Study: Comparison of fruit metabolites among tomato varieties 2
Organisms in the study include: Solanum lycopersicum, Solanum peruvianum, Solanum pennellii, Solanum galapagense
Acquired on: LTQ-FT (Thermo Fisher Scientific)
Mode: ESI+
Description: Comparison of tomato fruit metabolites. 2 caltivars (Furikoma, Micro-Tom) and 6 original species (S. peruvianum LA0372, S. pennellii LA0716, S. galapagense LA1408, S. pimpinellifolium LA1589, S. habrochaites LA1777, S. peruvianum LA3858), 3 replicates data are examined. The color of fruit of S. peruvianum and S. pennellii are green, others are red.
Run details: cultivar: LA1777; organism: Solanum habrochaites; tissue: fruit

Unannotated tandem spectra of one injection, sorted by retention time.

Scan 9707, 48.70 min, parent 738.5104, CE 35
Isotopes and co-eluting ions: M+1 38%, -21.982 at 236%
597.431	1.000

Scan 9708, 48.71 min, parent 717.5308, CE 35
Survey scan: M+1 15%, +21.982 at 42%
575.695	0.166
576.477	1.000

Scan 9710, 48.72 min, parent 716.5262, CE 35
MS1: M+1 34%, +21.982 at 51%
575.396	1.000

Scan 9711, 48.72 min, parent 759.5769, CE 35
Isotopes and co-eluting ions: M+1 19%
281.167	0.191
308.288	0.131
478.536	0.217
479.318	0.301
496.238	0.502
497.185	0.340
502.499	1.000
503.379	0.553
520.239	0.149
575.691	0.291
600.368	0.177
608.895	0.156
711.369	0.147
741.170	0.115

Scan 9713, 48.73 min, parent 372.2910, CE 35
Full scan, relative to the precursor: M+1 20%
267.288	0.407
281.107	0.380
283.286	0.183
288.275	0.249
296.698	0.524
325.787	0.254
326.388	0.425
329.168	0.252
341.355	0.244
344.158	0.241
351.137	0.183
356.176	0.981
360.206	0.314
366.945	1.000

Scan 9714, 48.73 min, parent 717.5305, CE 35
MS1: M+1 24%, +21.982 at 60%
575.550	0.119
576.468	1.000

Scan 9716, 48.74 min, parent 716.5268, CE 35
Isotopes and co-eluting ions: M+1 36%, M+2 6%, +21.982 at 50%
575.430	1.000

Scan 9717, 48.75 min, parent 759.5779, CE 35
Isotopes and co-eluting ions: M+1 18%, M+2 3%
466.295	0.118
479.278	0.345
482.441	0.105
496.280	0.538
497.405	0.247
502.359	1.000
506.262	0.090
575.602	0.226
576.556	0.165
617.766	0.099
702.108	0.061
713.486	0.108
716.096	0.127
741.256	0.130

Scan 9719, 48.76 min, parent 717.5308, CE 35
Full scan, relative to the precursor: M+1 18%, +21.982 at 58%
575.596	0.157
576.415	1.000

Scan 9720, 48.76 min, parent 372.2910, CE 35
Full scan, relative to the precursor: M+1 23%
251.034	0.384
283.280	1.000
296.228	0.910
301.310	0.646
313.213	0.693
316.207	0.253
326.096	0.662
341.004	0.540
343.218	0.699
345.188	0.817
351.294	0.716
358.278	0.254
360.149	0.738
363.757	0.328

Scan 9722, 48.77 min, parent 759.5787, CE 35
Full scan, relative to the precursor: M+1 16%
281.322	0.384
440.405	0.442
475.241	0.495
478.664	0.205
479.571	0.343
486.324	0.236
491.414	0.292
496.576	0.302
502.614	0.497
503.353	1.000
509.428	0.395
618.444	0.215
643.313	0.408
741.673	0.256

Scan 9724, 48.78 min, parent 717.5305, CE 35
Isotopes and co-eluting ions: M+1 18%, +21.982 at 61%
575.543	0.154
576.436	1.000

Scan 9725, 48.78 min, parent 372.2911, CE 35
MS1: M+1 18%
172.013	0.141
231.239	0.061
247.203	0.178
248.986	0.175
257.247	0.207
263.301	0.058
283.313	0.281
309.159	0.130
313.357	0.229
326.329	0.516
354.190	1.000
357.879	0.106
359.880	0.250
367.333	0.084

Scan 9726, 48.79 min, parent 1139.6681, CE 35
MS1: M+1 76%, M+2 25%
1010.578	0.038
1053.480	0.029
1081.554	1.000
1082.493	0.043
1111.646	0.024
1121.562	0.373

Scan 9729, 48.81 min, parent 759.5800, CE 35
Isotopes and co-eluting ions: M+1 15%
341.267	0.223
349.189	0.175
453.264	0.211
478.273	0.673
479.472	0.490
496.493	1.000
497.530	0.647
502.373	0.789
503.501	0.376
539.260	0.292
561.453	0.191
573.444	0.763
661.776	0.285
675.498	0.344

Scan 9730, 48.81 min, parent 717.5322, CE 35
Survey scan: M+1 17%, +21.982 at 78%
575.840	0.353
576.474	1.000

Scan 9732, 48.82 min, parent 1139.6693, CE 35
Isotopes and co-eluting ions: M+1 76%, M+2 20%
1010.565	0.043
1053.511	0.031
1081.558	1.000
1082.523	0.051
1111.526	0.023
1121.531	0.379
1122.607	0.026

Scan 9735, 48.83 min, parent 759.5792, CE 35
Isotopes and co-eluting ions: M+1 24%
266.814	0.084
282.181	0.363
344.720	0.073
478.399	0.309
496.503	0.444
497.441	0.113
502.358	1.000
503.449	0.562
512.460	0.064
520.352	0.104
575.519	0.084
576.303	0.136
681.139	0.079
697.524	0.074

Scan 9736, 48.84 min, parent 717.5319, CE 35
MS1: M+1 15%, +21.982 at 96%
576.341	1.000

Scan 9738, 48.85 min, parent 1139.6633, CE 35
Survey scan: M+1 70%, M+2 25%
1010.614	0.036
1053.476	0.026
1081.521	1.000
1082.536	0.037
1111.480	0.027
1121.547	0.384

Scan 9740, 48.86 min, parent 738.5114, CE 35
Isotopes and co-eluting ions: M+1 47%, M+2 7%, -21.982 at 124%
597.380	1.000

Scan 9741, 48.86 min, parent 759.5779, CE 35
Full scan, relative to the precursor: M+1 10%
341.023	0.125
367.052	0.229
430.032	0.151
478.296	0.196
479.506	0.245
496.496	0.882
497.482	0.296
502.261	1.000
503.377	0.835
504.095	0.168
574.236	0.187
630.893	0.248
661.762	0.235
741.531	0.151

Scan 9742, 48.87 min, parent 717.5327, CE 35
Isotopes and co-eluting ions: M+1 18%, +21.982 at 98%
575.506	0.151
576.430	1.000

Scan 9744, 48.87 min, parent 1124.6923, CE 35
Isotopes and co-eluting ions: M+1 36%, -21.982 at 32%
864.478	0.022
995.554	0.066
1038.674	0.031
1065.671	0.342
1066.582	1.000
1067.608	0.046
1096.606	0.038
1105.839	0.069
1106.647	0.251

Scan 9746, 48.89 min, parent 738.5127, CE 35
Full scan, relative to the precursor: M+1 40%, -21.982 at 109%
597.389	1.000

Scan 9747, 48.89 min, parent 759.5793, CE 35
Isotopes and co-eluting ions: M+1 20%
281.248	0.311
342.327	0.274
429.948	0.586
478.474	0.383
496.494	0.669
497.345	0.184
500.289	0.172
502.496	1.000
503.557	0.688
520.352	0.144
557.226	0.134
575.899	0.216
654.892	0.253
685.831	0.303

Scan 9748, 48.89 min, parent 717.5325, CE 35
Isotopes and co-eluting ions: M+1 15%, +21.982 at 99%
575.503	0.151
576.454	1.000

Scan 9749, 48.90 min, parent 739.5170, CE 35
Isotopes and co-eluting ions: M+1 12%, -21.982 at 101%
598.288	1.000

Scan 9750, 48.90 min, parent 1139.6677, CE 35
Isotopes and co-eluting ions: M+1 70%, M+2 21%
1010.517	0.040
1053.500	0.034
1081.559	1.000
1082.612	0.034
1111.636	0.027
1121.562	0.393

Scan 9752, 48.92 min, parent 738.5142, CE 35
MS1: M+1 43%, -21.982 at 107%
597.438	1.000

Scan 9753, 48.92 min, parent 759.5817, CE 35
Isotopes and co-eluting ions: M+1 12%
339.185	0.126
454.456	0.114
478.543	0.331
496.055	0.100
497.400	0.227
502.541	1.000
512.270	0.147
521.588	0.118
574.619	0.109
577.817	0.240
587.532	0.095
620.333	0.135
644.649	0.092
740.141	0.093

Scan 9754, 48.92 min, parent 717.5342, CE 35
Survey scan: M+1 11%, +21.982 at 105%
575.492	0.131
576.412	1.000

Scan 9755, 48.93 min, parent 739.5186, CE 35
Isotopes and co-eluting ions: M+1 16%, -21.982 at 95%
597.589	0.204
598.402	1.000

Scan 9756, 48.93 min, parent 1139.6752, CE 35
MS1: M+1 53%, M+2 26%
1010.490	0.037
1053.548	0.031
1081.565	1.000
1082.532	0.046
1111.529	0.032
1121.530	0.368

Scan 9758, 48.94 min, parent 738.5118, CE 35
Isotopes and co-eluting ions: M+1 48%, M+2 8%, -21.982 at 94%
597.408	1.000

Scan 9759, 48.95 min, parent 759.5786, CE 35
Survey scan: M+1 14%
313.382	0.174
478.227	0.638
479.425	0.378
496.413	0.734
497.480	0.502
502.295	1.000
503.583	0.738
515.268	0.208
553.651	0.174
587.762	0.172
597.681	0.226
688.557	0.214
724.654	0.164
740.254	0.342

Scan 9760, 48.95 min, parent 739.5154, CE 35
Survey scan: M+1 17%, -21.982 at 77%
597.579	0.213
598.411	1.000

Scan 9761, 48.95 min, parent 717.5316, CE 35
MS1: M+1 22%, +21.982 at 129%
576.334	1.000

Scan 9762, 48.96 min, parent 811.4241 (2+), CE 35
666.226	0.162
679.986	0.154
680.642	0.474
722.740	0.111
736.767	1.000
737.565	0.343
788.267	0.194
789.055	0.099
794.072	0.102
1066.542	0.096
1164.563	0.095
1165.496	0.158
1166.441	0.084
1222.373	0.104

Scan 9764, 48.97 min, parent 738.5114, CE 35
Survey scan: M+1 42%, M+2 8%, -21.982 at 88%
597.422	1.000

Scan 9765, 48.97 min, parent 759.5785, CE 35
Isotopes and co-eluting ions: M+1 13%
281.197	0.312
282.168	0.138
325.330	0.126
420.295	0.093
478.409	0.133
479.481	0.427
496.172	0.543
497.466	0.297
502.356	1.000
503.500	0.744
575.536	0.161
576.568	0.163
736.336	0.091
743.288	0.171

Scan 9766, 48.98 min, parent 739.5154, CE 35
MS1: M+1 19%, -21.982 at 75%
597.601	0.431
598.523	1.000

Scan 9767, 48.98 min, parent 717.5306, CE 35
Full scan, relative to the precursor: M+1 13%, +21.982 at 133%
575.426	0.198
576.393	1.000

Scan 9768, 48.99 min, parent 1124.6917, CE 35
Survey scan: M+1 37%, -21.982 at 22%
994.630	0.030
995.583	0.071
1038.601	0.038
1065.783	0.401
1066.618	1.000
1067.641	0.040
1096.651	0.042
1105.802	0.084
1106.643	0.264

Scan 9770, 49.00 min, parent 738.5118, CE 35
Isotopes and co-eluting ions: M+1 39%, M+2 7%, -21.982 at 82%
597.429	1.000

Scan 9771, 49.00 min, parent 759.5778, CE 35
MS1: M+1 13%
262.259	0.134
281.256	0.336
282.077	0.450
295.798	0.132
416.435	0.226
478.578	1.000
496.163	0.725
497.456	0.432
502.302	0.626
503.512	0.909
574.753	0.469
638.892	0.217
683.729	0.170
729.147	0.440

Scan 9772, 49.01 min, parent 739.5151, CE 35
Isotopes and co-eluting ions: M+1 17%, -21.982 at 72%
598.344	1.000

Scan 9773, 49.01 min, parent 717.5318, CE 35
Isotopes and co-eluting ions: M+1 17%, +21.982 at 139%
576.376	1.000

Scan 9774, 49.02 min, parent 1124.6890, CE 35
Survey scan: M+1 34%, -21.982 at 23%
864.493	0.021
994.573	0.052
995.602	0.073
1038.618	0.037
1065.541	0.611
1066.556	1.000
1067.489	0.037
1096.628	0.043
1105.658	0.139
1106.607	0.244

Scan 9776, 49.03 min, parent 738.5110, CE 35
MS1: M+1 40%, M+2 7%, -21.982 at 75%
597.374	1.000

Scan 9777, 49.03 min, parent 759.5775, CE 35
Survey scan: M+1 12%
281.060	0.248
437.417	0.242
463.240	0.216
479.361	0.311
496.450	0.681
497.370	0.555
502.443	0.343
520.526	0.214
574.557	0.553
587.541	0.232
601.865	1.000
659.224	0.204
717.078	0.279
741.336	0.315

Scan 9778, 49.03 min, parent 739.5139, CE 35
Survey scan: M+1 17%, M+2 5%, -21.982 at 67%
597.878	0.372
598.480	1.000

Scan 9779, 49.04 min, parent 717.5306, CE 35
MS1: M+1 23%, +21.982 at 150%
575.565	0.131
576.470	1.000

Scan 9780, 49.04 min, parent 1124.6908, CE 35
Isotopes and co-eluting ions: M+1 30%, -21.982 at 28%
864.466	0.020
995.495	0.064
1038.752	0.037
1065.710	0.216
1066.581	1.000
1067.526	0.042
1096.632	0.034
1105.682	0.038
1106.627	0.246

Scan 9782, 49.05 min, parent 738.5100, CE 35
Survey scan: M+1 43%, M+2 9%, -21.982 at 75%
597.414	1.000

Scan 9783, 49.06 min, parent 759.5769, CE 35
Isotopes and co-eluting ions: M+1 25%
266.136	0.123
320.354	0.122
428.962	0.128
478.524	0.590
497.532	0.196
502.526	1.000
503.500	0.490
521.358	0.302
535.262	0.180
572.538	0.245
575.948	0.235
600.604	0.170
601.899	0.124
741.376	0.122

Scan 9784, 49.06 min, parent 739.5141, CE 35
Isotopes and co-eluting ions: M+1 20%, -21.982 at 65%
597.509	0.103
598.375	1.000

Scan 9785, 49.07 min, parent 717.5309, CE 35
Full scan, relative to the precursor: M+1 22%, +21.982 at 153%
575.664	0.171
576.477	1.000

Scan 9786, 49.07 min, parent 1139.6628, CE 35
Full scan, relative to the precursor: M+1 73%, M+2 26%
1010.513	0.038
1053.624	0.031
1081.537	1.000
1082.551	0.035
1111.457	0.028
1121.530	0.380

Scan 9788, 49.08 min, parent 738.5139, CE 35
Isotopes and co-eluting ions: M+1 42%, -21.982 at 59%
597.391	1.000

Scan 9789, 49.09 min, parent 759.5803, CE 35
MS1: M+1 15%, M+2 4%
282.251	0.120
399.441	0.119
415.299	0.108
478.323	0.345
479.319	0.172
496.236	0.351
497.400	0.180
502.415	1.000
503.200	0.692
574.357	0.117
575.511	0.233
576.803	0.110
618.664	0.154
695.142	0.134

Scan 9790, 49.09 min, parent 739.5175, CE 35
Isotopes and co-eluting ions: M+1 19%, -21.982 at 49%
597.559	0.342
598.464	1.000

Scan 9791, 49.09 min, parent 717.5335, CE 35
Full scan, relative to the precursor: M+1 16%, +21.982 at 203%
576.339	1.000

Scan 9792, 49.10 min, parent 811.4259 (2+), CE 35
666.179	0.130
680.243	0.461
680.951	0.109
723.002	0.155
727.751	0.044
736.802	1.000
737.607	0.235
788.463	0.199
793.585	0.091
1066.545	0.070
1164.573	0.076
1165.499	0.188
1166.490	0.064
1222.569	0.077

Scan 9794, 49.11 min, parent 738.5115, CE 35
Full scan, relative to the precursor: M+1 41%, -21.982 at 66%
597.395	1.000

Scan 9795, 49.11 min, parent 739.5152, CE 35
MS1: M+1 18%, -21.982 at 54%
597.935	0.554
598.599	1.000

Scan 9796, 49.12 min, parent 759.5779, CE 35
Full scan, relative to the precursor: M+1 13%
281.261	0.553
282.049	0.359
367.152	0.254
429.737	0.273
478.328	1.000
479.451	0.683
496.327	0.594
497.380	0.550
502.384	0.950
503.394	0.914
576.493	0.264
630.614	0.196
672.820	0.348
741.766	0.469

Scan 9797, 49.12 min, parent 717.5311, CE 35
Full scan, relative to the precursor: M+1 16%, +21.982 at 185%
575.658	0.209
576.469	1.000

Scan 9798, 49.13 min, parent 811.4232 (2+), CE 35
666.266	0.129
680.279	0.459
681.037	0.171
722.999	0.176
728.072	0.061
736.420	0.175
737.026	1.000
737.928	0.062
788.548	0.202
793.627	0.103
1066.489	0.053
1164.661	0.073
1165.573	0.147
1222.508	0.098

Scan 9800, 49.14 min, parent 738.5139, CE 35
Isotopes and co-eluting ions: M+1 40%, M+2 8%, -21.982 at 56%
597.377	1.000

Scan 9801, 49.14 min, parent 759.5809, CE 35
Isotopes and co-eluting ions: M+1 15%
292.964	0.140
333.806	0.301
496.343	0.479
502.324	1.000
503.383	0.761
509.220	0.162
535.148	0.169
574.355	0.209
575.377	0.129
576.586	0.142
598.096	0.207
617.909	0.385
619.907	0.196
661.569	0.306

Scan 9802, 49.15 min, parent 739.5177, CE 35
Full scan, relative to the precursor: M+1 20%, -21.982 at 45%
597.630	0.168
598.422	1.000

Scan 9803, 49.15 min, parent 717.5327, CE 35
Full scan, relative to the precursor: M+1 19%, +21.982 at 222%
575.605	0.141
576.429	1.000

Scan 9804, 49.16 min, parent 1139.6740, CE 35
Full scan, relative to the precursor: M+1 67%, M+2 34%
1010.510	0.040
1053.505	0.032
1081.524	1.000
1082.650	0.039
1111.475	0.028
1121.533	0.379

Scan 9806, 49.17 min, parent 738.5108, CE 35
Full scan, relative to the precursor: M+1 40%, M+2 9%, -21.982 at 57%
597.392	1.000

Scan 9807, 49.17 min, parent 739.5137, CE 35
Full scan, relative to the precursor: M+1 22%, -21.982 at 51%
598.330	1.000

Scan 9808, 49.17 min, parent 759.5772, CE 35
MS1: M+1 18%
266.001	0.272
281.097	0.316
429.840	0.348
478.293	1.000
496.414	0.390
497.391	0.993
502.376	0.647
503.372	0.638
575.349	0.412
597.724	0.824
599.020	0.259
622.221	0.323
683.314	0.349
727.758	0.294

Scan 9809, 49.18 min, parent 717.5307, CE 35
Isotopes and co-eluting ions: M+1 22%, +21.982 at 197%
576.344	1.000

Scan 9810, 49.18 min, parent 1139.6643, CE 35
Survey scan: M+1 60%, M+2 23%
1010.484	0.044
1053.475	0.031
1081.528	1.000
1082.463	0.039
1111.515	0.024
1121.576	0.362

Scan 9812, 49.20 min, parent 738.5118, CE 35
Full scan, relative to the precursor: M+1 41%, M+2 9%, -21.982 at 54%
597.388	1.000

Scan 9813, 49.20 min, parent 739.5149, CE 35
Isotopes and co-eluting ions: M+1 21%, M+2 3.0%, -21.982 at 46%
598.336	1.000

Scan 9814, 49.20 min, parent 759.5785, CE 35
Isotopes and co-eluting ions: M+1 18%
281.214	0.282
430.254	0.226
472.024	0.368
477.523	0.231
478.274	0.344
479.382	0.422
496.448	0.800
497.257	0.212
502.335	1.000
519.463	0.247
576.730	0.345
619.906	0.215
622.095	0.340
630.992	0.326

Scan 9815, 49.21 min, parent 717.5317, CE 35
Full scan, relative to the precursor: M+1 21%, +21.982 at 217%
575.565	0.129
576.441	1.000

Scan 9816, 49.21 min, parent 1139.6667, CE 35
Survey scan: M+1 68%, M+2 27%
1010.524	0.032
1053.614	0.026
1081.555	1.000
1082.551	0.028
1111.619	0.027
1121.559	0.384

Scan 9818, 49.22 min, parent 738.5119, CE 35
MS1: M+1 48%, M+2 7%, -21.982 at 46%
597.417	1.000

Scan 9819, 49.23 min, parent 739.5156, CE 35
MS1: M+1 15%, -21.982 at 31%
597.726	0.187
598.458	1.000

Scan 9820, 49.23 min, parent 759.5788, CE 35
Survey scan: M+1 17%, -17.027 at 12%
281.078	0.659
282.299	0.359
478.200	0.743
479.350	0.475
496.297	0.745
497.199	0.452
502.407	1.000
503.286	0.554
525.353	0.338
558.798	0.572
618.337	0.538
620.054	0.774
625.326	0.359
741.761	0.541

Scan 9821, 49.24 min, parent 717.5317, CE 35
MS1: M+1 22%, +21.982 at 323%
575.581	0.190
576.418	1.000

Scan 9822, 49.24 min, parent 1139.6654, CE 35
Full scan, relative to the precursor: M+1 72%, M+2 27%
1010.454	0.043
1053.552	0.031
1081.560	1.000
1082.630	0.051
1111.573	0.021
1121.543	0.400

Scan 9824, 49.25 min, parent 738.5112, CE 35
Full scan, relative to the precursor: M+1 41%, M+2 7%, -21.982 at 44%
597.429	1.000

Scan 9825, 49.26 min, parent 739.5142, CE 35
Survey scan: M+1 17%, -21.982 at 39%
597.631	0.162
598.420	1.000
